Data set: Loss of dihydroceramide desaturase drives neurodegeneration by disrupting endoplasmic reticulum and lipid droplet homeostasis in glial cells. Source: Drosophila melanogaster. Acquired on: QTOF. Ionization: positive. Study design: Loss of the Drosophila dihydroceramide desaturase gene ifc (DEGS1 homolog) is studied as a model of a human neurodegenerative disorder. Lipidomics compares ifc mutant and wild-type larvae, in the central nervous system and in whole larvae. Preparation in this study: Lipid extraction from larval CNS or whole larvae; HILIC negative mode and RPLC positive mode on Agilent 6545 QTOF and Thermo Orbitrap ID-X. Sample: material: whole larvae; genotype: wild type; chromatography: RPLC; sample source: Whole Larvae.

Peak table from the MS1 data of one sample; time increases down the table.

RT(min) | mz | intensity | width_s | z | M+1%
1.40 | 134.019 | 4.6e3 | 4 | - | -
1.40 | 276.000 | 3.3e3 | 5 | - | -
1.40 | 152.031 | 3.0e3 | 6 | - | -
1.40 | 214.140 | 2.6e3 | 5 | - | -
1.40 | 235.056 | 2.2e3 | 16 | - | -
1.40 | 579.113 | 2.0e3 | 4 | - | -
1.40 | 86.031 | 1.8e3 | 10 | - | -
1.40 | 549.130 | 1.8e3 | 5 | - | -
1.40 | 306.080 | 1.7e3 | 4 | - | -
1.40 | 140.067 | 1.4e3 | 5 | - | -
1.41 | 203.051 | 9.7e3 | 6 | - | -
1.41 | 148.060 | 6.7e3 | 10 | - | -
1.41 | 200.067 | 6.6e3 | 7 | - | -
1.41 | 455.011 | 5.1e3 | 5 | - | -
1.41 | 114.892 | 4.7e3 | 4 | - | -
1.41 | 781.153 | 4.1e3 | 5 | 1 | 33
1.41 | 178.991 | 3.5e3 | 4 | - | -
1.41 | 465.040 | 2.3e3 | 5 | - | -
1.41 | 229.979 | 2.0e3 | 5 | - | -
1.41 | 476.134 | 2.0e3 | 4 | - | -
1.41 | 512.970 | 1.9e3 | 4 | - | -
1.41 | 409.110 | 1.8e3 | 3 | - | -
1.41 | 150.012 | 1.8e3 | 4 | - | -
1.41 | 204.060 | 1.7e3 | 6 | - | -
1.41 | 200.973 | 1.7e3 | 4 | - | -
1.41 | 274.953 | 1.6e3 | 6 | - | -
1.41 | 517.010 | 1.4e3 | 3 | - | -
1.41 | 149.991 | 1.3e3 | 4 | - | -
1.41 | 617.067 | 1.3e3 | 4 | - | -
1.41 | 519.139 | 1.3e3 | 4 | - | -
1.42 | 90.054 | 8.9e3 | 10 | - | -
1.42 | 213.074 | 4.4e3 | 8 | - | -
1.42 | 200.039 | 3.8e3 | 8 | - | -
1.42 | 568.160 | 3.7e3 | 4 | 1 | 34
1.42 | 252.971 | 3.5e3 | 4 | - | -
1.42 | 457.008 | 2.9e3 | 4 | - | -
1.42 | 584.134 | 2.7e3 | 4 | - | -
1.42 | 164.028 | 2.6e3 | 4 | - | -
1.42 | 205.066 | 2.6e3 | 4 | - | -
1.42 | 216.947 | 2.5e3 | 4 | - | -
1.42 | 206.126 | 2.5e3 | 6 | - | -
1.42 | 194.965 | 2.1e3 | 4 | - | -
1.42 | 284.118 | 1.9e3 | 3 | - | -
1.42 | 521.108 | 1.8e3 | 3 | - | -
1.42 | 228.971 | 1.6e3 | 4 | - | -
1.42 | 162.049 | 1.5e3 | 4 | - | -
1.42 | 266.073 | 1.4e3 | 6 | - | -
1.43 | 218.137 | 9.1e3 | 13 | - | -
1.43 | 176.007 | 6.2e3 | 4 | - | -
1.43 | 185.031 | 3.7e3 | 4 | - | -
1.43 | 222.986 | 3.0e3 | 5 | - | -
1.43 | 537.082 | 1.8e3 | 3 | - | -
1.43 | 535.122 | 1.8e3 | 3 | - | -
1.43 | 259.987 | 1.7e3 | 5 | - | -
1.43 | 595.087 | 1.7e3 | 4 | - | -
1.43 | 502.150 | 1.4e3 | 5 | - | -
1.44 | 257.991 | 6.7e3 | 4 | - | -
1.44 | 138.050 | 3.4e3 | 4 | - | -
1.44 | 322.055 | 3.0e3 | 6 | - | -
1.44 | 87.052 | 2.6e3 | 2 | - | -
1.44 | 156.041 | 2.5e3 | 6 | - | -
1.44 | 432.170 | 2.3e3 | 5 | - | -
1.44 | 133.058 | 2.2e3 | 8 | - | -
1.44 | 292.197 | 2.0e3 | 5 | - | -
1.44 | 232.920 | 1.6e3 | 4 | - | -
1.44 | 524.196 | 3.9e3 | 5 | 1 | 24
1.44 | 216.013 | 3.1e3 | 10 | - | -
1.44 | 269.087 | 2.7e3 | 4 | - | -
1.44 | 318.191 | 2.6e3 | 9 | - | -
1.44 | 191.981 | 2.6e3 | 4 | - | -
1.44 | 292.072 | 2.6e3 | 6 | - | -
1.44 | 282.047 | 2.6e3 | 5 | - | -
1.44 | 213.122 | 2.6e3 | 11 | - | -
1.44 | 273.047 | 2.1e3 | 5 | - | -
1.44 | 212.998 | 1.9e3 | 5 | - | -
1.44 | 230.963 | 1.9e3 | 5 | - | -
1.44 | 278.063 | 1.9e3 | 3 | - | -
1.44 | 180.001 | 1.9e3 | 4 | - | -
1.44 | 551.099 | 1.8e3 | 3 | - | -
1.44 | 112.048 | 1.7e3 | 5 | - | -
1.44 | 109.063 | 1.6e3 | 16 | - | -
1.44 | 219.025 | 1.6e3 | 4 | - | -
1.44 | 268.945 | 1.4e3 | 5 | - | -
1.44 | 384.150 | 1.3e3 | 5 | - | -
1.44 | 72.079 | 1.3e3 | 9 | - | -
1.45 | 70.064 | 6.1e3 | 6 | - | -
1.45 | 98.059 | 3.2e3 | 9 | - | -
1.45 | 192.037 | 3.1e3 | 4 | - | -
1.45 | 208.980 | 3.1e3 | 4 | - | -
1.45 | 260.051 | 2.1e3 | 3 | - | -
1.45 | 274.162 | 1.7e3 | 11 | - | -
1.45 | 231.987 | 1.5e3 | 9 | - | -
1.45 | 223.106 | 1.4e3 | 8 | - | -
1.46 | 133.031 | 6.4e3 | 5 | - | -
1.46 | 268.103 | 6.1e3 | 5 | - | -
1.46 | 104.053 | 5.9e3 | 5 | - | -
1.46 | 175.000 | 5.3e3 | 4 | - | -
1.46 | 176.064 | 4.8e3 | 4 | - | -
1.46 | 474.217 | 3.5e3 | 3 | 1 | 23
1.46 | 226.022 | 3.3e3 | 3 | - | -
1.46 | 56.048 | 2.8e3 | 9 | - | -
1.46 | 144.078 | 2.5e3 | 4 | - | -
1.46 | 497.235 | 2.1e3 | 5 | - | -
1.46 | 224.954 | 1.5e3 | 3 | - | -
1.46 | 246.936 | 1.4e3 | 3 | - | -
1.46 | 345.058 | 1.4e3 | 5 | - | -
1.47 | 150.057 | 7.7e3 | 7 | - | -
1.47 | 229.153 | 7.3e3 | 6 | 1 | 19
1.47 | 209.091 | 4.2e3 | 4 | - | -
1.47 | 347.120 | 3.5e3 | 9 | - | -
1.47 | 159.026 | 3.5e3 | 6 | - | -
1.47 | 373.136 | 2.3e3 | 5 | - | -
1.47 | 88.020 | 2.3e3 | 5 | - | -
1.47 | 94.064 | 2.0e3 | 6 | - | -
1.47 | 69.068 | 1.8e3 | 4 | - | -
1.47 | 267.107 | 1.8e3 | 7 | - | -
1.47 | 192.068 | 1.8e3 | 5 | - | -
1.47 | 208.009 | 1.7e3 | 4 | - | -
1.47 | 219.137 | 1.5e3 | 9 | - | -
1.47 | 110.034 | 1.4e3 | 8 | - | -
1.48 | 131.049 | 9.4e3 | 5 | - | -
1.48 | 105.044 | 5.9e3 | 6 | - | -
1.48 | 232.152 | 4.8e3 | 7 | - | -
1.48 | 146.058 | 4.4e3 | 9 | - | -
1.48 | 210.049 | 3.2e3 | 5 | - | -
1.48 | 409.182 | 2.6e3 | 5 | - | -
1.48 | 159.091 | 2.6e3 | 5 | - | -
1.48 | 415.101 | 2.5e3 | 5 | 1 | 28
1.48 | 79.053 | 2.4e3 | 8 | - | -
1.48 | 453.209 | 2.2e3 | 5 | - | -
1.48 | 227.137 | 2.0e3 | 13 | - | -
1.48 | 263.015 | 1.9e3 | 5 | - | -
1.48 | 162.996 | 1.9e3 | 5 | - | -
1.48 | 163.059 | 1.8e3 | 10 | - | -
1.48 | 358.148 | 1.8e3 | 7 | - | -
1.49 | 180.088 | 9.9e3 | 4 | 1 | 18
1.49 | 218.043 | 6.0e3 | 4 | - | -
1.49 | 261.059 | 5.3e3 | 9 | - | -
1.49 | 283.173 | 4.1e3 | 8 | - | -
1.49 | 149.059 | 3.7e3 | 4 | - | -
1.49 | 93.067 | 3.3e3 | 9 | - | -
1.49 | 131.091 | 3.1e3 | 9 | - | -
1.49 | 246.177 | 2.7e3 | 13 | - | -
1.49 | 92.056 | 2.2e3 | 12 | - | -
1.49 | 94.041 | 2.2e3 | 6 | - | -
1.49 | 247.044 | 2.2e3 | 6 | - | -
1.49 | 166.950 | 2.1e3 | 3 | - | -
1.49 | 139.051 | 1.9e3 | 6 | - | -
1.49 | 178.971 | 1.8e3 | 4 | - | -
1.49 | 173.127 | 1.6e3 | 10 | - | -
1.49 | 152.068 | 1.6e3 | 9 | - | -
1.49 | 251.137 | 1.3e3 | 3 | - | -
1.49 | 425.109 | 6.0e3 | 8 | 1 | 25
1.49 | 305.156 | 4.8e3 | 4 | - | -
1.49 | 300.200 | 4.5e3 | 9 | 1 | 25
1.49 | 377.145 | 3.7e3 | 9 | 1 | 26
1.49 | 150.976 | 2.9e3 | 3 | - | -
1.49 | 200.953 | 2.3e3 | 3 | - | -
1.49 | 344.226 | 2.0e3 | 10 | - | -
1.49 | 346.063 | 1.8e3 | 3 | - | -
1.49 | 280.055 | 1.7e3 | 6 | - | -
1.49 | 409.135 | 1.6e3 | 8 | - | -
1.49 | 406.129 | 1.6e3 | 8 | - | -
1.49 | 184.979 | 1.5e3 | 2 | - | -
1.50 | 173.078 | 5.6e3 | 6 | - | -
1.50 | 89.058 | 5.5e3 | 8 | - | -
1.50 | 135.002 | 5.2e3 | 4 | - | -
1.50 | 151.095 | 4.7e3 | 6 | - | -
1.50 | 256.174 | 4.0e3 | 7 | - | -
1.50 | 111.054 | 3.3e3 | 20 | - | -
1.50 | 189.051 | 3.3e3 | 3 | - | -
1.50 | 202.107 | 3.0e3 | 4 | - | -
1.50 | 245.095 | 2.6e3 | 6 | - | -
1.50 | 267.077 | 2.0e3 | 9 | - | -
1.50 | 305.063 | 1.8e3 | 5 | - | -
1.50 | 263.138 | 1.7e3 | 9 | - | -
1.50 | 362.037 | 1.5e3 | 2 | - | -
1.50 | 215.139 | 1.5e3 | 10 | - | -
1.50 | 350.223 | 1.3e3 | 8 | - | -
1.51 | 227.083 | 1.6e3 | 8 | - | -
1.51 | 289.091 | 1.5e3 | 9 | - | -
1.52 | 171.147 | 5.6e3 | 11 | - | -
1.52 | 100.019 | 5.4e3 | 7 | - | -
1.52 | 198.096 | 2.0e3 | 9 | - | -
1.52 | 400.147 | 1.4e3 | 22 | - | -
1.53 | 81.043 | 5.3e3 | 12 | - | -
1.54 | 195.034 | 1.3e3 | 12 | - | -
1.54 | 351.241 | 2.1e3 | 3 | - | -
1.55 | 526.360 | 4.8e3 | 5 | 2 | 61
1.55 | 1051.716 | 1.4e3 | 4 | 1 | 65
1.56 | 82.051 | 8.5e3 | 15 | - | -
1.56 | 155.087 | 1.9e3 | 7 | - | -
1.56 | 428.035 | 1.8e3 | 13 | - | -
1.56 | 334.214 | 1.6e3 | 8 | - | -
1.57 | 122.094 | 4.6e3 | 5 | - | -
1.57 | 599.388 | 3.5e3 | 4 | 1 | 42
1.57 | 298.095 | 2.9e3 | 9 | - | -
1.57 | 177.119 | 2.5e3 | 4 | - | -
1.57 | 283.049 | 2.4e3 | 10 | - | -
1.57 | 266.156 | 1.4e3 | 2 | - | -
1.58 | 180.094 | 8.5e3 | 4 | - | -
1.58 | 218.076 | 7.4e3 | 8 | - | -
1.58 | 399.144 | 5.8e3 | 22 | - | -
1.58 | 1118.156 | 1.5e3 | 16 | - | -
1.59 | 260.186 | 6.8e3 | 9 | - | -
1.59 | 138.061 | 6.5e3 | 8 | - | -
1.59 | 243.115 | 2.7e3 | 3 | - | -
1.59 | 275.103 | 1.9e3 | 5 | - | -
1.59 | 387.153 | 1.8e3 | 11 | - | -
1.59 | 549.399 | 1.7e3 | 6 | - | -
1.59 | 266.735 | 1.7e3 | 3 | - | -
1.59 | 261.186 | 1.7e3 | 3 | - | -
1.59 | 418.151 | 1.6e3 | 4 | - | -
1.59 | 94.042 | 1.6e3 | 10 | - | -
1.59 | 275.142 | 1.6e3 | 7 | - | -
1.59 | 425.214 | 1.5e3 | 34 | - | -
1.59 | 296.184 | 1.5e3 | 7 | - | -
1.59 | 335.144 | 1.3e3 | 7 | - | -
1.59 | 100.074 | 7.7e3 | 12 | - | -
1.59 | 288.215 | 6.2e3 | 7 | - | -
1.59 | 343.127 | 4.3e3 | 6 | - | -
1.59 | 291.118 | 2.5e3 | 8 | - | -
1.59 | 312.199 | 2.5e3 | 6 | - | -
1.59 | 245.092 | 2.2e3 | 3 | - | -
1.59 | 454.183 | 1.6e3 | 6 | - | -
1.59 | 191.082 | 1.6e3 | 8 | - | -
1.59 | 210.108 | 1.6e3 | 10 | - | -
1.59 | 223.151 | 1.6e3 | 6 | - | -
1.59 | 373.067 | 1.6e3 | 17 | - | -
1.59 | 400.266 | 1.5e3 | 5 | - | -
1.60 | 460.138 | 9.5e3 | 6 | 1 | 20
1.60 | 279.135 | 7.6e3 | 8 | 1 | 16
1.60 | 304.209 | 7.0e3 | 6 | 1 | 21
1.60 | 444.164 | 5.7e3 | 6 | - | -
1.60 | 441.786 | 4.7e3 | 4 | 2 | 50
1.60 | 131.127 | 4.0e3 | 15 | - | -
1.60 | 531.461 | 3.7e3 | 6 | - | -
1.60 | 380.254 | 3.1e3 | 5 | 1 | 32
1.60 | 374.251 | 2.8e3 | 6 | - | -
1.60 | 183.081 | 1.8e3 | 4 | - | -
1.60 | 289.104 | 1.7e3 | 7 | - | -
1.60 | 229.099 | 1.6e3 | 6 | - | -
1.60 | 273.130 | 1.6e3 | 5 | - | -
1.60 | 303.174 | 1.4e3 | 6 | - | -
1.60 | 201.107 | 1.4e3 | 8 | - | -
1.60 | 366.239 | 1.4e3 | 7 | - | -
1.60 | 369.159 | 1.3e3 | 6 | - | -
1.61 | 359.101 | 1.0e4 | 7 | 1 | 19
1.61 | 149.071 | 8.3e3 | 8 | - | -
1.61 | 287.143 | 3.4e3 | 8 | - | -
1.61 | 253.162 | 3.4e3 | 6 | - | -
1.61 | 227.172 | 3.2e3 | 4 | - | -
1.61 | 882.568 | 3.1e3 | 5 | 1 | 67
1.61 | 213.108 | 2.9e3 | 4 | - | -
1.61 | 331.204 | 2.7e3 | 9 | - | -
1.61 | 679.414 | 2.4e3 | 6 | 1 | 45
1.61 | 135.098 | 2.2e3 | 3 | - | -
1.61 | 148.111 | 2.1e3 | 6 | - | -
1.61 | 229.081 | 2.0e3 | 4 | - | -
1.61 | 416.226 | 2.0e3 | 6 | - | -
1.61 | 412.194 | 1.6e3 | 5 | - | -
1.61 | 512.296 | 1.4e3 | 6 | - | -
1.61 | 238.161 | 1.3e3 | 2 | - | -
1.62 | 422.182 | 4.8e3 | 5 | 1 | 26
1.62 | 266.234 | 3.6e3 | 6 | - | -
1.62 | 138.089 | 3.0e3 | 9 | - | -
1.62 | 115.073 | 2.8e3 | 7 | - | -
1.62 | 270.188 | 2.4e3 | 6 | - | -
1.62 | 286.200 | 2.4e3 | 6 | - | -
1.62 | 194.115 | 1.9e3 | 8 | - | -
1.62 | 245.133 | 1.9e3 | 5 | - | -
1.62 | 450.367 | 1.4e3 | 6 | - | -
1.62 | 237.168 | 1.4e3 | 8 | - | -
1.62 | 99.078 | 1.3e3 | 4 | - | -
1.63 | 402.283 | 5.4e3 | 8 | - | -
1.63 | 209.137 | 3.7e3 | 5 | - | -
1.63 | 151.115 | 3.2e3 | 9 | - | -
1.63 | 189.159 | 2.5e3 | 9 | - | -
1.63 | 259.147 | 2.2e3 | 4 | - | -
1.63 | 345.130 | 1.8e3 | 12 | - | -
1.63 | 139.095 | 1.6e3 | 10 | - | -
1.63 | 532.464 | 1.4e3 | 6 | - | -
1.64 | 57.032 | 4.3e3 | 8 | - | -
1.64 | 210.168 | 3.2e3 | 8 | - | -
1.64 | 191.127 | 1.8e3 | 6 | - | -
1.64 | 88.075 | 3.1e3 | 16 | - | -
1.64 | 88.085 | 2.5e3 | 26 | - | -
1.64 | 135.101 | 2.2e3 | 3 | - | -
1.64 | 330.226 | 2.1e3 | 8 | - | -
1.64 | 245.160 | 1.6e3 | 11 | - | -
1.64 | 294.261 | 1.5e3 | 6 | - | -
1.64 | 238.166 | 1.5e3 | 4 | - | -
1.65 | 332.241 | 7.1e3 | 8 | 1 | 25
1.65 | 172.093 | 4.4e3 | 8 | - | -
1.65 | 106.085 | 3.8e3 | 10 | - | -
1.65 | 243.121 | 2.1e3 | 5 | - | -
1.66 | 148.097 | 4.5e3 | 9 | - | -
1.66 | 218.139 | 2.3e3 | 11 | - | -
1.66 | 268.174 | 2.2e3 | 7 | - | -
1.66 | 259.151 | 1.9e3 | 2 | - | -
1.66 | 60.051 | 1.3e3 | 6 | - | -
1.67 | 334.213 | 2.4e3 | 8 | - | -
1.68 | 112.086 | 6.0e3 | 27 | - | -
1.68 | 574.421 | 2.3e3 | 6 | 1 | 39
1.68 | 131.090 | 1.4e3 | 7 | - | -
1.69 | 441.188 | 3.7e3 | 27 | - | -
1.69 | 239.114 | 3.7e3 | 21 | - | -
1.69 | 287.125 | 2.4e3 | 5 | - | -
1.69 | 131.111 | 1.6e3 | 17 | - | -
1.69 | 232.141 | 7.2e3 | 18 | - | -
1.69 | 242.125 | 5.6e3 | 15 | - | -
1.69 | 271.152 | 4.0e3 | 4 | - | -
1.69 | 249.170 | 3.5e3 | 3 | - | -
1.69 | 317.194 | 2.1e3 | 4 | - | -
1.69 | 334.215 | 1.8e3 | 20 | - | -
1.69 | 1118.055 | 1.3e3 | 21 | - | -
1.70 | 302.233 | 1.0e4 | 4 | 1 | 23
1.70 | 155.128 | 4.2e3 | 29 | - | -
1.70 | 295.212 | 1.9e3 | 4 | - | -
1.70 | 416.300 | 1.8e3 | 3 | - | -
1.70 | 98.061 | 1.4e3 | 8 | - | -
1.71 | 217.106 | 5.1e3 | 4 | - | -
1.71 | 355.154 | 1.7e3 | 17 | - | -
1.71 | 430.244 | 1.5e3 | 2 | - | -
1.71 | 173.081 | 1.4e3 | 5 | - | -
1.72 | 759.383 | 4.9e3 | 4 | 1 | 40
1.72 | 97.075 | 2.7e3 | 34 | - | -
1.72 | 239.089 | 1.7e3 | 2 | - | -
1.72 | 153.138 | 1.5e3 | 30 | - | -
1.73 | 358.180 | 3.0e3 | 3 | - | -
1.73 | 428.300 | 2.4e3 | 3 | - | -
1.73 | 257.058 | 2.2e3 | 3 | - | -
1.73 | 570.342 | 1.8e3 | 4 | 1 | 49
1.74 | 233.079 | 1.7e3 | 5 | - | -
1.75 | 1162.312 | 1.6e3 | 9 | - | -
1.76 | 257.137 | 1.9e3 | 5 | - | -
1.76 | 174.158 | 1.8e3 | 27 | - | -
1.76 | 345.168 | 1.5e3 | 3 | - | -
1.77 | 324.238 | 4.2e3 | 3 | 1 | 22
1.77 | 101.060 | 3.5e3 | 4 | - | -
1.77 | 329.194 | 2.8e3 | 4 | 1 | 17
1.77 | 85.909 | 1.6e3 | 28 | - | -
1.77 | 370.282 | 1.6e3 | 4 | - | -
1.77 | 273.111 | 1.5e3 | 5 | - | -
1.78 | 326.254 | 6.8e3 | 4 | 1 | 19
1.78 | 235.155 | 2.2e3 | 6 | - | -
1.78 | 126.093 | 1.7e3 | 13 | - | -
1.78 | 227.165 | 1.6e3 | 9 | - | -
1.78 | 267.158 | 1.5e3 | 9 | - | -
1.78 | 347.183 | 5.9e3 | 4 | - | -
1.78 | 583.378 | 4.6e3 | 8 | 2 | 62
1.78 | 352.219 | 3.4e3 | 4 | - | -
1.78 | 213.099 | 1.5e3 | 11 | - | -
1.79 | 358.259 | 8.1e3 | 4 | 1 | 25
1.79 | 104.134 | 6.5e3 | 17 | - | -
1.80 | 322.213 | 1.4e3 | 6 | - | -
1.81 | 274.274 | 2.3e3 | 26 | 1 | 29
1.82 | 229.146 | 1.3e3 | 7 | - | -
1.83 | 226.181 | 5.1e3 | 5 | - | -
1.83 | 282.147 | 4.5e3 | 3 | - | -
1.83 | 393.312 | 1.9e3 | 4 | 1 | 29
1.83 | 218.212 | 1.5e3 | 4 | - | -
1.83 | 572.405 | 1.3e3 | 5 | - | -
1.83 | 430.316 | 8.5e3 | 4 | 1 | 26
1.83 | 207.159 | 7.2e3 | 4 | 1 | 24
1.83 | 89.060 | 4.2e3 | 3 | - | -
1.83 | 221.175 | 3.6e3 | 6 | - | -
1.83 | 244.191 | 3.4e3 | 4 | 1 | 22
1.83 | 266.173 | 3.0e3 | 4 | - | -
1.83 | 185.115 | 2.6e3 | 3 | - | -
1.83 | 288.228 | 1.6e3 | 4 | - | -
1.84 | 163.132 | 9.2e3 | 3 | 1 | 9
1.84 | 264.181 | 5.9e3 | 5 | - | -
1.84 | 59.049 | 4.8e3 | 5 | - | -
1.84 | 117.091 | 4.0e3 | 5 | - | -
1.84 | 107.071 | 3.0e3 | 4 | - | -
1.84 | 238.121 | 1.4e3 | 3 | - | -
1.84 | 1016.504 | 1.3e3 | 9 | - | -
1.86 | 293.196 | 2.6e3 | 5 | - | -
1.86 | 331.152 | 1.4e3 | 3 | - | -
1.87 | 382.280 | 3.1e3 | 4 | 1 | 25
1.87 | 315.178 | 2.3e3 | 4 | - | -
1.87 | 171.101 | 1.4e3 | 4 | - | -
1.88 | 243.157 | 3.9e3 | 6 | - | -
1.88 | 328.249 | 3.3e3 | 4 | 1 | 24
1.88 | 367.269 | 2.9e3 | 5 | - | -
1.88 | 171.149 | 1.9e3 | 4 | - | -
1.88 | 348.275 | 1.4e3 | 5 | - | -
1.88 | 384.296 | 8.3e3 | 5 | 1 | 27
1.88 | 389.252 | 3.9e3 | 5 | 1 | 19
1.88 | 265.200 | 2.2e3 | 4 | - | -
1.88 | 405.226 | 1.8e3 | 6 | 1 | 38
1.88 | 1016.418 | 1.4e3 | 12 | - | -
1.89 | 127.073 | 3.3e3 | 19 | - | -
1.89 | 1118.258 | 1.8e3 | 11 | - | -
1.91 | 123.085 | 1.4e3 | 5 | - | -
1.91 | 131.162 | 1.3e3 | 33 | - | -
1.92 | 123.089 | 1.9e3 | 30 | - | -
1.93 | 425.136 | 3.7e3 | 4 | 1 | 21
1.93 | 137.046 | 3.5e3 | 19 | - | -
